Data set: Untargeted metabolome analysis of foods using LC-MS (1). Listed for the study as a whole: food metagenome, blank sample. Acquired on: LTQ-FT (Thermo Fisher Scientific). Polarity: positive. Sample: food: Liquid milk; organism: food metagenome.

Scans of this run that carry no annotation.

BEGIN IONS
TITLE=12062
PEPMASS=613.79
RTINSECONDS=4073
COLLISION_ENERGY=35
249.072 44
323.294 100
330.224 39
415.385 34
450.977 19
535.555 40
553.437 24
558.750 42
560.056 61
576.935 27
583.542 49
END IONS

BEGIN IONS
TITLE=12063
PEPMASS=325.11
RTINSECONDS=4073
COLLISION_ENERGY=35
212.076 5
268.162 100
269.211 78
270.899 5
288.966 11
307.120 18
END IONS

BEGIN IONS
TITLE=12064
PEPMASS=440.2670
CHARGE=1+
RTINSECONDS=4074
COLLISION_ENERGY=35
141.023 15
161.112 15
203.101 35
311.115 41
333.302 12
350.088 67
375.855 19
391.155 33
404.972 29
422.276 100
END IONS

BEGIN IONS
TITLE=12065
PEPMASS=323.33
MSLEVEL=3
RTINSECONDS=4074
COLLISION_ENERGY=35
117.002 22
134.752 17
142.992 42
181.132 24
189.231 30
195.224 9
198.993 7
234.071 18
236.993 38
247.375 48
249.053 34
281.333 7
305.304 100
END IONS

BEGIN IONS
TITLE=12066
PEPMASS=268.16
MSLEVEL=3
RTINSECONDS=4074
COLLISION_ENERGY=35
212.146 100
252.113 9
END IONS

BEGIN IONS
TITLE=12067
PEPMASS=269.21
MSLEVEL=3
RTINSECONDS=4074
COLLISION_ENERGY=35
212.172 33
213.173 100
253.238 8
END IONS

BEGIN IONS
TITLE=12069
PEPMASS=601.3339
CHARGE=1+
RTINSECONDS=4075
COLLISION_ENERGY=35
328.837 15
407.346 78
439.439 13
464.225 83
475.343 100
527.380 7
538.270 29
541.584 34
544.504 92
555.632 15
556.942 23
563.214 22
578.931 71
END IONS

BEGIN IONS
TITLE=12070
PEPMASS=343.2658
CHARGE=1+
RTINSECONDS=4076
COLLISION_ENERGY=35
325.341 100
END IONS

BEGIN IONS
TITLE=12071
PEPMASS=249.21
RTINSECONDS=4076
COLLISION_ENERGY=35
100.879 4
114.851 34
172.913 100
174.907 13
192.961 3
205.099 4
221.049 4
231.096 26
END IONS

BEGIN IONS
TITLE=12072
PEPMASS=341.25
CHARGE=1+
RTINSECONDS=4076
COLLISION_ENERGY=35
149.100 5
247.279 8
323.266 100
END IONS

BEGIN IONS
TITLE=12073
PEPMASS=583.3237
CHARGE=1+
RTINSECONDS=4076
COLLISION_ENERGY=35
247.005 18
295.276 60
296.978 40
341.414 100
448.732 62
565.369 83
END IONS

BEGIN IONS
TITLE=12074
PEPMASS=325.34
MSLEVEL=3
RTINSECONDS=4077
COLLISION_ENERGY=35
120.997 8
137.097 8
141.196 12
143.047 27
151.094 9
157.164 6
172.870 16
185.096 8
211.146 22
212.756 9
227.315 10
247.217 39
251.213 15
307.190 100
END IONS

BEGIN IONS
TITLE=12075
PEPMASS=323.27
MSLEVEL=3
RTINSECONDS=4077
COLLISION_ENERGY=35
107.050 37
110.989 55
149.011 77
161.269 63
181.164 32
183.167 74
197.073 61
245.262 31
247.193 37
255.370 28
277.356 34
287.198 98
295.333 55
305.240 100
END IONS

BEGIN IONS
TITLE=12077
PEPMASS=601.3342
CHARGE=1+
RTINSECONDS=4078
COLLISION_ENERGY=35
267.212 19
348.969 19
390.915 51
402.327 100
459.064 24
501.044 41
527.446 14
533.208 27
583.565 76
END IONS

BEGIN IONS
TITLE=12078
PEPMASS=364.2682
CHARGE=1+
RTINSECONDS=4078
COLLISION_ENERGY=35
104.979 38
123.046 24
159.147 27
175.140 19
185.087 16
202.821 26
209.015 48
249.065 36
287.138 27
297.888 33
305.151 100
319.060 30
346.146 58
347.161 84
END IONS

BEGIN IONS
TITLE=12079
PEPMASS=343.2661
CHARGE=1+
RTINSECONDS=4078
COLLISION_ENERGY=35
325.263 100
END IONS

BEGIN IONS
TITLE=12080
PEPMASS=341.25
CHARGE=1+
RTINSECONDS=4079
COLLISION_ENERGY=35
160.814 3
245.260 5
247.182 7
323.300 100
END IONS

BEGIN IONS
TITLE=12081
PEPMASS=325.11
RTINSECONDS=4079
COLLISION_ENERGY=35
212.052 4
268.164 100
269.246 76
288.898 16
307.163 18
END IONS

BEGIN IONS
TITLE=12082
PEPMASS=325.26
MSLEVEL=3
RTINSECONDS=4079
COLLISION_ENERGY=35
116.999 9
134.933 13
146.889 6
149.139 7
169.157 6
172.936 8
185.058 8
209.170 13
211.219 6
215.134 7
225.155 29
241.149 7
247.275 39
307.157 100
END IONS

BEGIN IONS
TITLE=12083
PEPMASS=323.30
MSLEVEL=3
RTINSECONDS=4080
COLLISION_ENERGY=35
95.102 15
133.087 22
134.944 23
149.077 23
157.099 13
183.261 100
193.170 13
197.234 25
213.084 34
245.272 43
247.476 20
279.481 15
295.049 23
305.298 82
END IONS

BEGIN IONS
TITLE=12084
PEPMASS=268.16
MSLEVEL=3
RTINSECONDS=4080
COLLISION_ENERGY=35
212.131 100
252.338 9
END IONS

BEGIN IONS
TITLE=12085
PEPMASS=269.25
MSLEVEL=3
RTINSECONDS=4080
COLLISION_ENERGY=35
149.854 4
212.128 44
213.074 100
253.196 11
END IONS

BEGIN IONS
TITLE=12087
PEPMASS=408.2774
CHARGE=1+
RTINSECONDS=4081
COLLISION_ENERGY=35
223.086 8
287.027 21
317.161 22
319.233 35
359.399 54
372.244 8
381.220 11
390.960 81
397.145 100
END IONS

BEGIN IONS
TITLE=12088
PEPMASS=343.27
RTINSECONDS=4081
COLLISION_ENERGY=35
307.274 3
325.206 100
END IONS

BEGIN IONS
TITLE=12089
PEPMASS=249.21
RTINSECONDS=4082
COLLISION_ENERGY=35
101.113 7
114.962 33
117.054 6
172.897 100
174.898 14
218.267 11
END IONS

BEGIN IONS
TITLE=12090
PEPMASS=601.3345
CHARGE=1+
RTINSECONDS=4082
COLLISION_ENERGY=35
211.127 28
342.853 40
411.214 100
478.085 60
539.464 59
END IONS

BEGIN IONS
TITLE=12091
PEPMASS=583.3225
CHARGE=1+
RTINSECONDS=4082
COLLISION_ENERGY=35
281.236 11
340.994 10
423.340 21
462.959 10
565.391 100
END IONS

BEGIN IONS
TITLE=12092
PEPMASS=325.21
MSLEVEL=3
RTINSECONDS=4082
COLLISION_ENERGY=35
109.146 5
151.209 13
154.967 7
167.148 4
183.130 11
202.992 8
211.238 4
214.969 8
229.195 9
247.187 47
307.352 100
END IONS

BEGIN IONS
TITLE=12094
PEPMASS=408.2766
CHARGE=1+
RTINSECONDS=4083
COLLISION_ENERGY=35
155.196 10
213.094 11
255.152 11
267.297 30
272.969 13
294.085 9
297.016 21
313.254 10
337.284 25
359.250 35
363.180 8
367.230 17
390.292 100
398.978 10
END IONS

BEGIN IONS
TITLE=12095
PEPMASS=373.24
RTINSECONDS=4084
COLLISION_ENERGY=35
131.020 16
166.977 10
191.241 8
197.089 17
211.028 9
212.986 28
283.312 8
301.230 11
311.330 11
322.841 12
337.324 51
339.288 9
345.355 20
355.154 100
END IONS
